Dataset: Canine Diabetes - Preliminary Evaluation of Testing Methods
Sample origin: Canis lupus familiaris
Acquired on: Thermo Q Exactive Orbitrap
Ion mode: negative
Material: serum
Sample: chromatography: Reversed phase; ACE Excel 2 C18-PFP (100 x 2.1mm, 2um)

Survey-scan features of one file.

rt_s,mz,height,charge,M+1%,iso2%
653,229.1444,1.9e5,-,-,-
653,326.1275,1.9e5,-,-,-
653,428.0847,1.3e5,-,-,-
653,328.1159,9.4e4,-,-,-
653,356.0129,7.9e4,-,-,-
653,356.0867,7.6e4,-,-,-
653,333.1452,7.5e4,-,-,-
653,314.1842,7.2e4,-,-,-
653,341.6672,6.3e4,2,68,-
653,378.0695,6.3e4,-,-,-
653,350.0693,6.2e4,-,-,-
653,268.1133,5.6e4,-,-,-
653,358.0098,5.0e4,-,-,-
653,410.2027,4.6e4,-,-,-
653,431.2286,4.6e4,-,-,-
653,166.0623,3.8e4,-,-,-
653,350.0986,3.7e4,-,-,-
653,496.0712,3.3e4,-,-,-
653,202.0733,3.2e4,-,-,-
654,375.1844,1.4e5,1,28,-
654,369.1553,6.1e4,-,-,-
654,489.1033,4.3e4,-,-,-
654,392.1923,4.2e4,-,-,-
655,187.1339,1.6e5,-,-,-
655,144.9433,3.3e4,-,-,-
655,107.0361,1.8e5,-,-,-
655,145.0519,1.2e5,-,-,-
655,197.9631,9.3e4,-,-,-
655,309.1706,8.8e4,-,-,-
655,289.1058,8.1e4,-,-,-
655,132.0568,5.2e4,-,-,-
655,91.0297,4.5e4,-,-,-
655,157.0518,3.5e4,-,-,-
656,119.9470,1.3e5,-,-,-
656,199.0192,3.2e4,-,-,-
657,397.2206,3.7e5,1,21,-
657,365.2099,1.6e5,-,-,-
657,166.0873,1.4e5,-,-,-
657,215.0327,1.0e5,-,-,-
657,92.9276,5.6e4,-,-,-
